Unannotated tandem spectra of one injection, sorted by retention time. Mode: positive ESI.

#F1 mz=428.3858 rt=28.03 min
116.985 73, 121.102 70, 124.125 67, 126.990 61, 133.064 167, 133.102 70, 137.132 82, 147.118 97, 165.161 76, 177.160 61, 184.078 64, 217.072 67, 229.211 61, 268.261 100, 272.296 67, 290.872 82, 309.279 999, 310.280 401, 311.277 61, 312.246 70, 329.059 64, 371.801 67

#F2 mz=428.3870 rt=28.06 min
97.063 49, 100.085 45, 105.068 39, 107.084 41, 109.100 37, 121.100 67, 123.079 73, 125.096 82, 133.065 181, 135.082 49, 158.157 41, 165.087 37, 169.003 37, 187.024 43, 195.173 39, 204.074 39, 239.064 39, 247.233 41, 268.263 39, 278.289 43, 309.279 999, 310.277 208

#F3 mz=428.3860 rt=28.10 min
92.060 62, 97.100 59, 99.041 64, 103.094 59, 109.101 59, 133.065 115, 133.097 64, 135.116 107, 137.134 59, 147.118 121, 151.074 62, 187.016 59, 197.083 59, 227.196 72, 229.223 59, 250.057 67, 267.065 67, 309.279 999, 310.284 234, 311.284 62, 312.257 67, 426.361 91

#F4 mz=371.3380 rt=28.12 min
95.086 40, 107.054 36, 109.099 65, 121.066 36, 122.912 32, 123.121 40, 136.112 40, 169.091 37, 180.134 32, 190.864 32, 205.930 39, 211.208 108, 212.208 57, 217.098 42, 227.826 32, 262.027 42, 268.263 999, 269.266 194, 270.272 68, 282.280 39, 283.266 52, 329.164 34

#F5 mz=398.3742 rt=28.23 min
95.083 52, 101.059 87, 110.107 55, 115.073 57, 119.074 97, 125.001 62, 135.117 107, 147.084 52, 149.058 99, 161.139 52, 163.114 136, 207.092 55, 219.101 52, 219.174 82, 266.283 92, 267.126 77, 268.119 87, 309.277 999, 310.282 245, 313.203 97, 323.194 55, 380.379 69

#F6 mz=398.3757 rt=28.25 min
107.049 202, 111.084 54, 112.054 59, 119.070 78, 123.121 49, 149.060 115, 150.060 99, 161.131 54, 163.113 157, 165.131 59, 195.174 68, 267.124 172, 268.130 71, 293.118 54, 296.291 89, 298.310 113, 309.278 999, 310.280 343, 310.314 162, 311.282 80, 323.184 71, 390.261 52

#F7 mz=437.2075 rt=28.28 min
123.115 513, 149.095 845, 172.014 513, 184.076 410, 191.067 487, 219.045 461, 221.053 538, 234.966 692, 259.086 538, 275.847 564, 289.047 487, 300.092 513, 303.124 538, 304.128 999, 322.153 513, 337.147 973, 339.297 589, 349.048 564, 359.191 513, 365.807 513, 419.257 769, 435.186 564

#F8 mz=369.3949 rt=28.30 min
95.082 47, 104.072 52, 107.013 55, 109.102 47, 137.139 65, 171.139 47, 192.204 47, 240.269 102, 254.852 55, 268.262 132, 269.268 45, 283.269 35, 309.152 50, 310.301 65, 324.325 999, 325.327 382, 326.331 60

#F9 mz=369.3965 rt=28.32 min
103.122 39, 107.087 38, 123.119 46, 147.123 34, 200.075 36, 200.151 32, 211.198 39, 223.118 32, 241.269 27, 267.262 50, 268.263 60, 324.327 999, 325.329 414, 326.332 110

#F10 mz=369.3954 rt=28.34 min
96.088 24, 97.100 24, 99.041 27, 107.097 23, 121.105 23, 131.082 31, 133.099 24, 173.002 28, 176.093 28, 240.270 68, 241.275 32, 258.231 28, 268.268 130, 269.279 29, 270.105 27, 270.982 33, 283.276 32, 310.307 33, 324.169 28, 324.325 999, 325.329 292, 326.340 24

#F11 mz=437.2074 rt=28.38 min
91.055 470, 120.092 279, 155.146 323, 163.013 250, 184.075 279, 191.788 279, 303.120 999, 339.231 294, 339.293 235, 346.272 353, 347.954 294, 379.164 309, 405.192 309

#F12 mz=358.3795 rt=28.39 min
89.885 167, 102.094 135, 106.088 507, 116.069 182, 183.986 159, 187.032 214, 195.089 159, 263.258 182, 283.286 190, 296.295 190, 296.328 167, 297.303 174, 314.336 381, 315.341 119, 324.371 167, 340.286 159, 340.356 999, 341.359 127

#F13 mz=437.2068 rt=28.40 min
110.097 567, 140.984 513, 149.873 513, 161.091 621, 197.085 513, 223.097 648, 240.101 702, 259.133 729, 272.910 540, 302.297 540, 303.120 999, 306.094 594, 379.174 567, 381.319 513, 435.230 459, 435.264 540

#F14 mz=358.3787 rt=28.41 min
104.074 250, 106.085 690, 120.081 238, 141.073 250, 153.056 238, 161.094 238, 164.092 238, 223.151 226, 254.285 309, 275.075 250, 275.118 238, 296.302 321, 296.329 285, 297.300 285, 314.342 416, 324.367 321, 340.360 999, 341.366 297

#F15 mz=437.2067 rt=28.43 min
111.115 328, 123.075 375, 135.084 297, 153.073 297, 161.025 297, 184.069 219, 201.097 297, 209.195 328, 235.031 250, 252.873 328, 270.243 297, 283.166 390, 303.121 999, 369.020 312, 435.273 297

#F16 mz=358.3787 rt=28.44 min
102.091 787, 106.087 676, 109.104 303, 116.071 202, 118.948 192, 120.044 202, 133.079 192, 162.107 192, 170.070 202, 184.075 454, 220.031 202, 224.915 192, 254.288 222, 271.165 222, 296.326 212, 297.343 192, 311.186 222, 315.342 394, 322.348 202, 324.359 192, 340.356 999, 342.365 202

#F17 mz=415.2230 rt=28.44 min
91.051 50, 104.062 58, 107.084 93, 119.085 999, 120.087 238, 121.086 60, 129.054 68, 129.090 85, 131.100 63, 135.079 103, 149.064 58, 159.081 55, 160.003 50, 172.140 53, 184.891 53, 219.168 53, 267.121 115, 283.260 203, 297.272 75, 316.292 70, 365.245 58, 404.312 55

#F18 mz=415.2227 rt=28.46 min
88.868 61, 91.052 65, 101.128 65, 107.088 108, 117.069 138, 119.086 999, 120.086 126, 123.121 74, 135.079 108, 137.097 74, 150.067 65, 155.010 65, 169.083 68, 184.067 65, 215.084 68, 267.121 212, 270.281 71, 283.262 274, 284.268 194, 294.317 65, 295.187 68, 337.209 65

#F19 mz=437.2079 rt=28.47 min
113.014 511, 151.112 441, 155.010 488, 174.995 511, 210.967 557, 240.915 488, 303.118 999, 304.124 581, 328.065 557, 435.253 557

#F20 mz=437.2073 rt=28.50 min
109.106 577, 120.094 599, 121.105 422, 129.100 488, 136.121 422, 159.013 511, 184.885 533, 194.013 466, 197.133 577, 207.150 422, 209.103 444, 226.849 444, 259.097 422, 281.022 488, 293.060 577, 303.120 999

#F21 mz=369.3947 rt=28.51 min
102.063 61, 103.125 70, 123.082 70, 123.122 67, 124.999 79, 147.122 64, 151.151 55, 175.153 64, 189.165 73, 211.204 64, 223.088 61, 251.140 70, 268.263 102, 310.268 58, 311.313 55, 324.248 67, 324.326 999, 324.384 64, 325.328 294, 326.327 61

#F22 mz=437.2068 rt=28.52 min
123.117 421, 128.946 368, 133.977 350, 135.123 455, 144.026 438, 149.100 421, 151.014 368, 152.994 385, 153.130 368, 157.007 333, 184.073 753, 198.954 368, 207.170 385, 219.186 333, 233.059 368, 235.030 350, 264.272 350, 291.171 385, 303.117 999, 304.123 543, 322.900 333, 339.286 368

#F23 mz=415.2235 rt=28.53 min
91.056 74, 103.058 55, 104.066 59, 106.953 57, 107.052 69, 107.085 84, 119.085 999, 120.088 235, 129.091 72, 133.065 52, 135.078 134, 135.106 69, 136.086 59, 147.063 67, 178.048 62, 184.072 64, 267.124 169, 283.261 330, 284.267 79, 297.279 114, 345.196 59, 347.212 69

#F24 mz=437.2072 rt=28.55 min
119.050 513, 132.996 540, 134.069 621, 139.111 540, 146.978 540, 155.066 621, 161.088 540, 184.076 999, 197.007 513, 210.087 540, 223.070 594, 271.214 675, 283.320 648, 303.120 972, 311.263 513, 339.293 513, 342.233 648, 377.172 648, 435.116 540

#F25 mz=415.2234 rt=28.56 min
79.909 77, 105.067 66, 107.050 72, 107.086 108, 111.048 66, 119.086 999, 120.088 97, 128.955 64, 135.080 119, 145.016 58, 184.078 72, 217.816 61, 219.186 66, 232.058 61, 267.126 166, 268.126 72, 270.276 64, 283.263 399, 284.272 111, 296.716 61, 325.333 102, 349.060 61

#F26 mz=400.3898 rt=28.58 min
102.094 72, 103.096 78, 107.047 98, 119.070 271, 129.089 999, 130.094 183, 131.100 98, 149.060 150, 164.113 134, 190.093 75, 206.118 82, 212.092 75, 220.183 127, 226.223 78, 254.281 78, 267.120 186, 268.124 212, 298.310 918, 299.319 278, 309.276 232, 316.306 85, 340.357 124

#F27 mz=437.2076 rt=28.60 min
97.968 328, 133.977 298, 184.080 298, 187.038 283, 201.021 209, 219.177 343, 222.074 328, 247.241 238, 249.068 328, 270.050 358, 270.291 358, 303.120 999, 305.131 328, 329.160 283, 336.143 313, 339.304 283, 407.175 358, 428.863 298

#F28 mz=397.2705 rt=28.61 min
101.059 123, 107.048 631, 108.053 51, 119.069 59, 124.999 51, 129.090 311, 148.811 49, 149.058 423, 150.064 73, 159.084 103, 163.112 512, 164.114 75, 184.070 109, 219.173 354, 220.175 109, 267.122 999, 267.208 49, 268.128 89, 298.309 281, 309.274 121, 323.184 202, 324.330 79

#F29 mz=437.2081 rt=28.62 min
117.071 358, 119.087 415, 135.001 452, 136.086 396, 155.010 377, 173.025 396, 174.994 434, 186.915 396, 187.068 396, 191.034 358, 196.954 377, 199.007 415, 222.863 471, 236.877 377, 254.887 415, 259.132 415, 299.046 358, 303.119 999, 339.286 641, 361.345 528, 419.263 358, 428.003 415

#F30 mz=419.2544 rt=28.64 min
91.056 457, 105.072 322, 108.087 322, 110.073 322, 118.987 373, 119.084 999, 120.088 694, 124.992 406, 129.095 373, 135.047 355, 219.174 322, 238.941 355, 256.279 389, 285.274 339, 298.306 288, 335.182 355, 337.329 389, 344.414 355, 375.256 322, 377.165 339, 405.176 389, 405.216 322

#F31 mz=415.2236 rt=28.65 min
72.921 51, 91.056 76, 104.064 55, 107.050 113, 107.085 123, 117.070 77, 119.086 999, 120.088 76, 127.827 49, 133.065 62, 135.079 111, 161.079 49, 163.110 96, 171.139 83, 205.123 59, 219.172 72, 229.055 47, 267.124 353, 270.279 93, 323.186 145, 324.186 57, 349.323 49

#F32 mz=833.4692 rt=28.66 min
120.081 32, 123.117 27, 171.147 26, 183.967 30, 184.076 40, 184.110 27, 300.061 26, 304.007 26, 370.205 27, 419.249 62, 420.238 44, 424.908 31, 437.121 27, 437.194 999, 437.383 26, 438.194 346, 438.302 32, 439.200 109, 454.101 27, 490.291 28

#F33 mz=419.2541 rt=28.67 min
92.060 256, 104.106 256, 109.098 269, 119.085 999, 120.092 307, 121.096 295, 133.067 333, 135.079 282, 149.022 307, 177.094 282, 185.010 256, 219.171 243, 222.178 256, 229.139 269, 256.264 295, 283.166 269, 283.266 269, 285.093 269, 286.275 256, 360.182 307, 368.974 269, 417.287 282

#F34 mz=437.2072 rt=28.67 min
124.998 612, 133.106 741, 134.071 773, 136.077 612, 303.119 999, 304.122 870, 311.071 999, 313.129 645, 332.186 612, 348.258 612, 395.194 645, 399.307 612, 419.259 677, 435.264 645

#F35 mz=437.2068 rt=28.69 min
120.093 341, 125.133 545, 140.965 431, 155.008 500, 181.091 431, 183.065 477, 185.072 500, 227.097 431, 257.187 477, 259.995 500, 303.120 999, 304.142 545, 334.273 477, 335.142 568, 339.282 431, 349.193 477, 386.969 477, 417.324 431, 434.121 454

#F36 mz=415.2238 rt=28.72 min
88.109 31, 104.051 34, 107.048 41, 107.085 54, 108.056 33, 111.042 61, 115.056 33, 119.086 999, 120.087 161, 129.051 30, 135.080 150, 140.986 33, 149.067 42, 163.113 64, 165.023 31, 171.142 47, 219.175 68, 225.088 33, 267.125 46, 297.281 45, 333.038 34, 387.211 34

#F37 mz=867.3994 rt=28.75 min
226.952 31, 253.315 20, 437.186 35, 438.218 30, 453.025 21, 453.167 999, 454.168 206, 454.246 21, 455.168 117, 464.308 26

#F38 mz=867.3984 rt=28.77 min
114.996 24, 226.952 49, 312.222 25, 366.146 32, 383.223 24, 438.196 20, 451.254 24, 453.110 24, 453.167 999, 453.503 29, 454.062 29, 454.170 353, 454.347 24, 454.452 24, 455.168 202, 455.877 25, 456.166 39

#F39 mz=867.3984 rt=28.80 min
219.127 21, 226.952 27, 226.986 21, 257.069 23, 300.892 25, 407.722 27, 434.423 24, 437.194 53, 451.930 23, 452.940 25, 453.165 999, 454.170 293, 455.169 152, 456.177 46, 561.282 24, 595.281 25

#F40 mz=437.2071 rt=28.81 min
107.085 192, 135.084 222, 142.074 192, 157.084 192, 178.091 222, 189.082 151, 201.054 192, 223.106 252, 251.944 202, 253.097 212, 270.279 192, 303.120 999, 304.117 202, 305.142 232, 309.267 192, 335.120 202, 372.104 202, 379.179 232, 404.436 222

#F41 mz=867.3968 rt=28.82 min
97.028 24, 184.070 22, 226.946 21, 230.160 21, 410.943 23, 425.289 22, 437.194 27, 438.201 26, 453.167 999, 454.169 265, 454.249 26, 455.167 106, 456.164 35, 473.266 21, 528.969 21, 543.202 23, 752.620 22

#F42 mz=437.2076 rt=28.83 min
104.102 203, 113.020 186, 123.115 168, 124.997 177, 177.036 230, 184.079 177, 188.960 177, 211.959 168, 227.010 203, 259.104 283, 264.271 177, 270.280 353, 276.091 177, 303.120 999, 304.125 177, 304.246 168, 305.106 177, 435.228 177, 435.319 177

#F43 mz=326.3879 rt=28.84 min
110.971 56, 125.095 65, 132.044 59, 170.851 62, 184.207 136, 186.222 999, 187.225 196, 268.103 59, 311.183 56, 323.722 62

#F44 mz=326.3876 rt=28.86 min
103.932 35, 158.195 40, 164.118 32, 184.201 99, 186.221 999, 187.225 146, 199.988 45, 226.175 32, 232.152 39, 237.113 32

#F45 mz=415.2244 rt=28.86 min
50.054 27, 91.055 41, 93.074 24, 105.061 25, 107.086 115, 108.087 28, 111.042 25, 119.085 999, 120.088 143, 121.093 27, 129.090 77, 133.065 32, 135.081 95, 136.085 54, 171.138 455, 172.145 40, 254.025 26, 270.279 200, 271.281 61, 288.289 59, 297.275 28, 301.151 26

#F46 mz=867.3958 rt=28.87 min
104.053 29, 168.061 27, 226.954 29, 265.265 29, 320.859 29, 437.189 52, 437.404 28, 438.173 27, 438.273 28, 453.166 999, 454.169 325, 454.346 33, 455.172 123, 456.164 29, 521.306 27, 694.155 28

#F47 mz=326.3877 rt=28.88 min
98.986 48, 116.968 37, 121.065 37, 121.107 34, 130.107 34, 155.003 39, 177.974 37, 181.096 34, 184.206 227, 186.221 999, 187.223 289, 188.221 39, 189.083 37, 197.016 34, 213.080 43, 241.959 37, 249.159 36, 249.941 37, 258.052 37, 310.097 34

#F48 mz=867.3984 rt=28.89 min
226.954 26, 297.234 22, 437.495 23, 453.166 999, 454.170 303, 455.169 116, 456.170 48

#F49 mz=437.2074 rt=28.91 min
103.044 126, 109.103 195, 111.042 126, 135.081 151, 158.030 126, 169.047 119, 170.072 132, 173.012 132, 208.078 119, 213.040 182, 225.056 132, 229.082 119, 229.205 144, 256.009 138, 259.094 132, 303.119 999, 305.131 126, 334.124 138, 377.242 144, 379.164 207, 418.320 132, 419.259 132

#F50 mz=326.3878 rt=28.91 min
91.050 46, 102.051 42, 119.089 42, 175.988 44, 184.203 68, 185.196 44, 185.217 40, 186.222 999, 187.224 161, 188.223 55, 191.177 59

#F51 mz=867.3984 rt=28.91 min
226.954 23, 437.195 27, 438.197 24, 453.167 999, 453.418 22, 454.170 308, 455.167 130, 456.176 51

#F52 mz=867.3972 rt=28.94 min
438.192 34, 453.166 999, 454.171 315, 455.167 205, 456.168 34

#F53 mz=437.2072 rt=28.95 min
91.052 91, 119.083 95, 132.101 95, 133.005 91, 133.104 87, 135.116 79, 155.062 83, 159.016 87, 181.058 95, 181.109 87, 183.037 91, 192.027 83, 205.194 83, 240.268 91, 243.105 99, 258.896 83, 279.887 115, 293.922 95, 303.118 999, 304.126 123, 380.172 111, 421.252 95

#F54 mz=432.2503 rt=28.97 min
58.043 70, 91.054 130, 102.090 70, 107.085 362, 111.044 145, 119.086 999, 120.086 145, 133.065 295, 134.070 72, 135.081 559, 147.066 75, 158.964 90, 171.134 67, 177.091 70, 221.120 139, 236.089 72, 255.847 81, 311.294 524, 312.296 214, 335.142 72, 379.171 72, 417.129 67

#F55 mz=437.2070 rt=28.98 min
98.988 180, 105.062 150, 119.085 173, 120.087 158, 132.101 195, 135.077 150, 142.152 158, 157.061 255, 167.032 158, 169.047 150, 184.078 150, 217.031 150, 228.219 150, 238.824 165, 245.133 165, 270.285 255, 303.120 999, 305.126 233, 328.857 180, 330.398 173, 368.355 158, 435.240 225

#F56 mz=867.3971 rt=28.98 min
437.193 24, 453.166 999, 454.171 277, 455.167 103, 456.173 24

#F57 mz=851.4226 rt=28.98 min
184.073 42, 437.193 999, 438.197 258, 439.198 101, 440.205 23

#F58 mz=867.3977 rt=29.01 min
437.189 21, 453.167 999, 454.170 304, 455.171 101, 456.170 29

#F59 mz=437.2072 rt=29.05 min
107.085 107, 120.092 103, 136.079 135, 154.086 93, 155.107 196, 156.979 112, 157.062 112, 158.968 93, 201.004 93, 206.995 107, 216.118 93, 220.947 112, 245.168 131, 259.098 107, 259.162 107, 264.262 121, 275.055 93, 286.158 117, 303.119 999, 304.120 163, 304.146 112, 338.693 112

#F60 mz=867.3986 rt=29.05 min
453.168 999, 454.171 252, 455.166 135, 456.171 27

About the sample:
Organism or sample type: Homo sapiens
Instrument: maXis
Method: maXis instrument, HPLC
Clinical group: cystic fibrosis
Material: sputum
Dataset: CF sputum HPLC CF v non-CF maxis
